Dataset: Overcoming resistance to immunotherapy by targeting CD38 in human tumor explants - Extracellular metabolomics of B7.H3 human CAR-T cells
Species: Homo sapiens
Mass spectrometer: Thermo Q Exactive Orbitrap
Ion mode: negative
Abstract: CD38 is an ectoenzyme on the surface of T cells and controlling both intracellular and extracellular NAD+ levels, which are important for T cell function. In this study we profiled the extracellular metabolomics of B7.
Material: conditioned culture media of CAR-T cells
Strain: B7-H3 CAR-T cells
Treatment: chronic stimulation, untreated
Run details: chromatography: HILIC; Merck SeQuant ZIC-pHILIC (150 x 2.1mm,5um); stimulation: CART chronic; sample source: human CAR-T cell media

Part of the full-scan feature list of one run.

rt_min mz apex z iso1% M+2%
10.91 350.041 3.7e5 - - -
10.91 632.782 3.4e5 - - -
10.91 237.980 3.0e5 - - -
10.91 305.032 2.9e5 - - -
10.91 410.954 2.8e5 - - -
10.91 630.819 2.7e5 - - -
10.91 117.036 2.7e5 - - -
10.91 362.005 2.5e5 - - -
10.91 348.025 2.5e5 - - -
10.93 299.014 8.5e5 - - -
10.93 429.024 7.3e5 - - -
10.93 193.035 7.0e5 - - -
10.93 323.061 6.2e5 - - -
10.93 320.067 4.6e5 - - -
10.93 434.864 3.9e5 - - -
10.93 378.886 3.3e5 - - -
10.93 279.035 3.0e5 - - -
10.93 177.040 2.9e5 - - -
10.93 170.997 2.6e5 - - -
10.93 359.119 2.6e5 - - -
10.95 273.072 1.9e6 1 12 -
10.95 321.063 1.7e6 - - -
10.95 364.057 1.5e6 - - -
10.95 196.894 1.4e6 - - -
10.95 243.062 8.8e5 - - -
10.95 200.986 8.7e5 - - -
10.95 285.018 8.7e5 - - -
10.95 397.079 6.2e5 - - -
10.95 201.037 4.2e5 - - -
10.95 336.886 3.8e5 - - -
10.95 511.110 3.4e5 - - -
10.95 261.061 3.0e5 - - -
10.95 187.024 2.9e5 - - -
10.95 248.040 2.6e5 - - -
10.97 279.071 1.3e6 - - -
10.97 278.051 9.0e5 - - -
10.97 141.019 8.2e5 - - -
10.97 379.068 7.3e5 - - -
10.97 179.049 6.3e5 - - -
10.97 106.022 5.1e5 - - -
10.97 178.884 3.6e5 - - -
10.97 170.046 3.5e5 - - -
10.97 316.954 3.3e5 - - -
10.97 230.996 3.3e5 - - -
10.97 236.987 3.1e5 - - -
10.97 257.041 3.1e5 - - -
10.97 454.838 2.8e5 - - -
10.97 351.104 2.6e5 - - -
10.97 231.014 2.6e5 - - -
10.97 321.026 2.6e5 - - -
10.97 427.053 2.5e5 - - -
10.97 396.903 2.4e5 - - -
10.99 261.007 2.2e6 1 10 -
10.99 140.983 1.4e6 - - -
10.99 170.993 7.3e5 - - -
10.99 159.029 6.1e5 - - -
10.99 257.030 5.5e5 - - -
10.99 461.058 5.4e5 - - -
10.99 316.937 4.3e5 - - -
10.99 387.009 4.1e5 - - -
10.99 727.066 3.6e5 - - -
10.99 213.051 3.4e5 - - -
10.99 259.045 2.8e5 - - -
10.99 407.083 2.7e5 - - -
10.99 124.988 2.7e5 - - -
10.99 360.944 2.7e5 - - -
10.99 293.051 2.6e5 - - -
11.01 289.032 1.6e6 - - -
11.01 259.056 1.1e6 1 14 -
11.01 98.967 7.2e5 - - -
11.01 218.030 6.8e5 - - -
11.01 142.998 5.9e5 - - -
11.01 263.040 2.9e5 - - -
11.01 213.040 2.5e5 - - -
11.03 362.083 1.8e6 1 15 -
11.03 629.089 1.2e6 1 16 -
11.03 185.009 9.7e5 - - -
11.03 252.924 6.0e5 - - -
11.03 335.073 3.9e5 - - -
11.03 749.050 3.8e5 - - -
11.05 531.110 2.3e6 1 16 -
11.05 136.033 2.3e6 - - -
11.05 395.063 1.9e6 1 10 -
11.05 319.030 1.6e6 1 13 -
11.05 245.030 1.3e6 1 13 -
11.05 469.203 7.0e5 1 24 -
11.05 305.062 6.3e5 - - -
11.05 651.070 5.3e5 - - -
11.05 394.067 5.2e5 - - -
11.05 201.004 4.2e5 - - -
11.05 553.092 4.0e5 - - -
11.05 266.087 3.5e5 - - -
11.05 307.030 3.4e5 - - -
11.05 186.004 3.4e5 - - -
11.05 367.051 3.0e5 - - -
11.05 201.040 2.6e5 - - -
11.07 75.009 2.8e6 - - -
11.07 149.009 7.5e5 - - -
11.07 146.993 6.4e5 - - -
11.07 455.115 5.5e5 - - -
